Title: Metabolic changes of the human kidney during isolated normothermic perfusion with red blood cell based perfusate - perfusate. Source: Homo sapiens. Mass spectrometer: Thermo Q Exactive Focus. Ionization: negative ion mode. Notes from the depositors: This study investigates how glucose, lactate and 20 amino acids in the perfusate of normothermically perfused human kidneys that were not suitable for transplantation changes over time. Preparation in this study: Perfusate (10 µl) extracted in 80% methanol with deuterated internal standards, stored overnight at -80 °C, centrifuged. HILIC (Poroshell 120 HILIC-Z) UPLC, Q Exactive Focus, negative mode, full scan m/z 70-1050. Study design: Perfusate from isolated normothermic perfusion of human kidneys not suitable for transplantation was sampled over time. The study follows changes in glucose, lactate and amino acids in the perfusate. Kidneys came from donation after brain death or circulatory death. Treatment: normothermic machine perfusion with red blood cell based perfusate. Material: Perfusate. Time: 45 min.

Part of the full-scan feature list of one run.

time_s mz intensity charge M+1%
121 338.961 1.0e5 - -
121 404.014 1.0e5 - -
121 187.097 9.8e4 - -
121 397.332 8.4e4 - -
121 279.994 8.3e4 - -
121 251.352 8.0e4 - -
121 302.984 7.3e4 - -
121 152.002 7.3e4 - -
121 173.082 6.4e4 - -
121 313.238 6.3e4 - -
121 425.363 6.1e4 - -
121 95.980 5.1e4 - -
121 204.029 5.0e4 - -
121 246.075 4.7e4 - -
121 166.860 4.0e4 - -
121 212.977 3.7e4 - -
121 213.186 2.5e5 - -
121 131.974 1.2e5 - -
121 272.063 1.2e5 - -
121 248.080 8.7e4 - -
121 418.060 8.6e4 - -
121 236.055 6.8e4 - -
121 223.170 6.5e4 - -
121 238.343 6.3e4 - -
121 217.854 6.3e4 - -
121 243.992 5.7e4 - -
121 131.957 4.5e4 - -
121 197.031 4.4e4 - -
121 123.022 4.2e4 - -
122 150.886 2.3e5 - -
122 297.243 2.2e5 1 21
122 152.883 2.2e5 - -
122 216.854 1.9e5 - -
122 185.154 1.9e5 - -
122 145.051 1.3e5 - -
122 154.881 9.6e4 - -
122 326.048 8.2e4 - -
122 300.376 6.9e4 - -
122 131.972 6.7e4 - -
122 208.845 6.5e4 - -
122 222.315 5.2e4 - -
122 212.839 5.0e4 - -
122 140.047 4.3e4 - -
122 228.963 4.2e4 - -
122 121.944 1.9e5 - -
122 241.012 1.5e5 - -
122 163.896 1.2e5 - -
122 210.842 9.5e4 - -
122 437.972 8.6e4 - -
122 165.894 8.2e4 - -
122 439.969 7.6e4 - -
122 384.007 5.6e4 - -
122 243.009 5.4e4 - -
122 226.966 4.3e4 - -
122 142.918 4.1e4 - -
122 353.943 3.6e4 - -
122 185.082 3.2e4 - -
122 299.259 1.0e5 - -
122 155.108 7.7e4 - -
122 197.154 7.4e4 - -
122 219.907 5.0e4 - -
122 295.228 4.9e4 - -
122 137.072 4.5e4 - -
123 183.139 9.8e4 - -
123 217.144 9.8e4 - -
123 180.078 5.0e4 - -
123 116.921 4.6e4 - -
123 149.108 2.6e5 - -
123 189.140 1.2e5 - -
123 269.212 9.6e4 - -
123 236.105 8.6e4 - -
123 178.844 7.6e4 - -
123 136.899 7.1e4 - -
123 366.004 3.6e4 - -
123 221.104 1.8e5 - -
123 271.228 1.4e5 - -
123 356.171 8.6e4 - -
123 153.092 6.2e4 - -
123 116.010 5.7e4 - -
123 221.155 5.6e4 - -
123 577.482 4.4e4 - -
123 449.363 4.1e4 - -
123 333.131 4.1e4 - -
124 385.093 2.7e5 - -
124 193.108 2.5e5 1 12
124 287.222 2.1e5 - -
124 201.066 1.0e5 - -
124 189.113 9.0e4 - -
124 153.868 7.9e4 - -
124 448.089 7.8e4 - -
124 180.842 5.9e4 - -
124 150.075 4.7e4 - -
124 187.051 4.6e4 - -
124 309.204 4.6e4 - -
124 207.139 3.8e4 - -
124 495.405 3.4e4 - -
124 215.074 3.3e4 - -
124 134.853 3.3e4 - -
124 248.973 2.1e5 - -
124 277.202 5.8e4 - -
124 140.872 5.4e4 - -
124 176.817 4.3e4 - -
124 144.157 3.6e4 - -
124 125.097 3.4e4 - -
124 138.875 1.1e5 - -
124 213.149 8.7e4 - -
124 268.801 6.7e4 - -
124 164.091 5.8e4 - -
124 178.815 5.2e4 - -
124 272.231 3.8e4 - -
124 135.045 3.3e4 - -
124 141.868 3.2e4 - -
125 432.993 1.6e5 - -
125 417.067 1.1e5 - -
125 243.196 1.1e5 - -
125 319.212 8.4e4 - -
125 167.836 7.1e4 - -
125 155.866 6.8e4 - -
125 288.226 5.2e4 - -
125 191.107 5.0e4 - -
125 386.097 5.0e4 - -
125 147.056 4.8e4 - -
125 424.070 3.7e4 - -
125 229.144 3.6e4 - -
125 452.992 3.8e4 - -
125 214.081 3.3e4 - -
125 172.106 3.3e4 - -
125 311.222 3.3e4 - -
125 159.156 1.2e5 - -
125 167.108 8.6e4 - -
125 215.057 6.7e4 - -
125 173.118 6.0e4 - -
125 127.076 4.3e4 - -
125 150.112 3.9e4 - -
125 139.113 3.4e4 - -
126 345.054 1.9e5 - -
126 434.991 1.5e5 1 15
126 488.969 1.3e5 1 27
126 242.035 5.4e4 - -
126 447.348 4.3e4 - -
126 126.041 3.5e4 - -
126 135.093 6.5e4 - -
126 241.181 6.2e4 - -
126 113.097 2.9e5 - -
126 182.028 1.9e5 - -
126 393.035 1.2e5 - -
126 593.478 9.4e4 - -
126 148.040 7.0e4 - -
126 319.152 4.6e4 - -
126 539.431 4.4e4 - -
126 575.467 4.2e4 - -
126 223.058 3.6e4 - -
126 445.332 3.6e4 - -
126 418.058 3.5e4 - -
126 236.799 3.2e4 - -
127 595.494 1.4e5 1 39
127 159.048 1.3e5 - -
127 150.002 1.1e5 - -
127 210.088 1.1e5 - -
127 161.109 1.1e5 - -
127 275.090 8.1e4 - -
127 347.050 7.5e4 - -
127 130.095 7.3e4 - -
127 127.001 6.1e4 - -
127 235.120 5.7e4 - -
127 221.082 5.4e4 - -
127 266.804 4.9e4 - -
127 171.832 4.9e4 - -
127 165.092 4.6e4 - -
127 227.129 4.2e4 - -
127 359.064 4.2e4 - -
127 211.134 4.1e4 - -
127 223.095 3.9e4 - -
127 131.062 3.6e4 - -
127 372.073 3.5e4 - -
127 111.000 3.4e4 - -
127 136.878 8.9e4 - -
127 270.798 4.9e4 - -
127 183.102 4.6e4 - -
127 247.083 3.8e4 - -
127 141.128 3.6e4 - -
127 594.481 4.0e4 - -
128 101.061 2.7e5 - -
128 230.801 3.5e4 - -
129 111.020 1.3e5 - -
129 215.165 7.2e4 - -
129 125.900 4.0e4 - -
129 159.050 1.2e5 - -
129 154.881 4.1e4 - -
131 159.157 1.1e5 - -
131 201.113 1.2e5 - -
131 163.077 4.8e4 - -
131 189.861 3.7e4 - -
131 181.087 3.6e4 - -
131 192.911 9.2e4 - -
132 195.906 2.6e5 - -
132 196.903 7.4e4 - -
132 159.155 1.1e5 - -
132 259.028 7.9e4 - -
132 74.033 3.2e4 - -
133 159.048 1.1e5 - -
133 316.890 9.0e4 - -
133 371.078 1.6e5 - -
135 204.942 3.6e4 - -
135 223.111 9.1e4 - -
135 302.066 3.6e4 - -
136 136.034 1.4e5 - -
136 279.960 3.6e4 - -
136 136.028 3.6e4 - -
136 92.025 3.3e4 - -
137 325.055 5.2e4 - -
137 159.049 9.8e4 - -
137 229.020 5.2e4 - -
138 168.999 1.0e5 - -
138 159.158 9.6e4 - -
140 159.047 9.9e4 - -
140 116.080 5.9e4 - -
140 204.976 6.5e4 - -
142 158.091 8.2e4 - -
147 136.863 1.7e5 - -
154 177.860 7.5e4 - -
158 268.168 4.6e4 - -
158 159.049 1.2e5 - -
159 389.137 3.2e4 - -
160 353.160 1.1e5 - -
160 159.155 1.1e5 - -
160 159.047 9.7e4 - -
160 198.080 5.2e4 - -
160 242.176 1.0e5 - -
160 153.055 4.9e4 - -
161 278.153 3.3e4 - -
162 161.107 2.3e5 - -
162 145.087 3.7e4 - -
163 113.061 1.1e5 - -
165 174.861 6.6e4 - -
167 159.051 5.4e4 - -
168 159.158 7.4e4 - -
169 151.061 1.1e5 - -
170 216.961 3.8e4 - -
171 221.067 3.5e4 - -
172 267.073 5.9e4 - -
174 159.157 3.7e4 - -
175 159.049 3.7e4 - -
176 230.991 6.5e4 - -
178 319.140 3.5e4 - -
178 124.991 1.2e5 - -
179 222.080 6.8e4 - -
181 248.080 3.6e4 - -
181 281.036 1.2e5 - -
181 280.042 3.5e4 - -
182 178.859 7.1e4 - -
186 116.004 2.0e5 - -
188 210.932 2.1e5 - -
188 187.003 6.6e4 - -
188 838.998 4.1e4 - -
189 152.023 3.5e4 - -
190 127.026 6.2e4 - -
191 180.860 9.6e4 - -
191 174.008 5.3e4 - -
191 96.922 1.7e5 - -
191 92.025 1.4e5 - -
191 152.029 1.2e5 - -
192 172.011 1.5e5 - -
192 257.939 1.6e5 - -
194 136.028 1.2e5 - -
196 277.014 7.8e4 - -
196 331.480 6.8e4 - -
196 199.954 4.9e4 - -
197 200.931 1.1e5 - -
197 172.005 4.4e4 - -
197 279.011 7.8e4 - -
198 312.908 1.3e5 - -
198 209.934 6.0e4 - -
198 694.666 4.6e4 - -
198 490.489 3.8e4 - -
198 311.912 3.6e4 - -
199 74.940 2.9e5 - -
199 96.988 4.1e4 - -
199 358.980 3.7e4 - -
200 329.482 1.4e5 - -
200 330.481 1.0e5 - -
200 498.991 5.8e4 - -
200 382.486 3.4e4 - -
200 169.007 7.4e4 - -
200 178.949 6.4e4 - -
200 499.656 5.3e4 - -
200 259.936 5.1e4 - -
201 110.917 1.2e5 - -
201 464.986 1.1e5 - -
201 460.992 1.1e5 - -
201 327.485 6.1e4 - -
201 176.953 5.2e4 - -
201 226.004 5.1e4 - -
201 305.976 4.7e4 - -
201 458.995 3.7e4 - -
201 200.951 3.2e4 - -
201 91.967 1.4e5 - -
201 838.667 4.0e4 - -
202 252.973 3.6e4 - -
202 276.932 1.0e5 - -
202 354.985 7.7e4 - -
202 258.921 6.3e4 - -
202 332.916 1.7e5 - -
202 303.979 1.0e5 - -
202 466.984 5.3e4 - -
203 836.004 4.8e4 - -
203 839.333 3.8e4 - -
203 106.923 3.1e5 - -
203 202.928 5.9e4 - -
203 234.931 5.6e4 - -
204 199.970 2.0e5 - -
204 180.947 3.4e4 - -
204 94.990 1.2e5 - -
204 515.992 5.3e4 - -
204 313.908 4.2e4 - -
204 461.990 4.1e4 - -
204 411.983 3.8e4 - -
204 99.926 3.6e4 - -
205 328.484 1.2e5 - -
205 944.004 3.3e4 - -
205 248.979 1.5e5 - -
205 250.976 9.8e4 - -
205 355.984 7.7e4 - -
205 498.325 4.9e4 - -
205 695.331 3.8e4 - -
206 462.989 1.6e5 1 28
206 838.002 8.1e4 - -
206 299.985 6.7e4 - -
206 281.054 6.5e4 - -
206 222.010 6.5e4 - -
206 357.981 5.1e4 - -
206 517.990 4.0e4 - -
206 946.001 3.2e4 - -
206 127.943 1.8e5 - -
206 329.922 1.0e5 - -
206 246.982 9.5e4 - -
206 314.905 6.2e4 - -
206 409.986 5.7e4 - -
206 434.893 4.0e4 - -
206 836.669 3.9e4 - -
206 333.915 3.4e4 - -
206 311.223 3.2e4 - -
207 356.983 7.9e4 - -
207 224.007 7.7e4 - -
207 407.989 4.9e4 - -
207 839.998 4.4e4 - -
207 837.003 3.6e4 - -
208 500.322 3.3e4 - -
208 301.982 1.3e5 - -
208 278.938 5.2e4 - -
208 497.659 4.6e4 - -
209 837.336 4.3e4 - -
210 356.915 3.9e4 - -
211 280.938 6.1e4 - -
211 324.945 4.6e4 - -
211 118.001 1.3e5 - -
211 253.942 8.8e4 - -
211 198.934 8.4e4 - -
213 167.834 7.7e4 - -
214 251.945 1.1e5 - -
214 222.968 2.5e5 - -
214 254.939 1.9e5 - -
214 156.945 4.4e4 - -
214 182.857 3.4e4 - -
215 163.840 2.7e5 - -
215 185.022 6.7e4 - -
217 165.837 2.6e5 - -
217 176.859 5.5e4 - -
217 182.861 4.8e4 - -
217 217.049 3.5e4 - -
217 179.860 4.3e4 - -
218 207.023 7.9e4 - -
218 236.092 5.3e4 - -
218 241.003 3.6e4 - -
218 279.961 3.3e4 - -
218 149.032 2.5e5 - -
218 490.003 2.2e5 - -
218 251.013 2.2e5 - -
218 167.048 1.6e5 - -
218 277.051 1.3e5 1 16
218 322.045 7.9e4 - -
218 259.023 6.5e4 - -
218 142.925 4.4e4 - -
218 369.155 3.3e4 - -
218 267.124 3.2e4 - -
218 167.028 1.8e5 - -
218 184.005 1.7e5 - -
218 168.832 1.2e5 - -
218 221.970 6.1e4 - -
218 151.029 5.6e4 - -
219 277.060 1.4e5 - -
219 288.922 8.6e4 - -
219 286.925 8.4e4 - -
219 233.062 3.8e4 - -
219 491.999 1.2e5 - -
219 237.008 9.8e4 - -
219 239.005 8.6e4 - -
219 492.992 6.9e4 - -
220 268.801 6.5e4 - -
220 183.934 4.1e4 - -
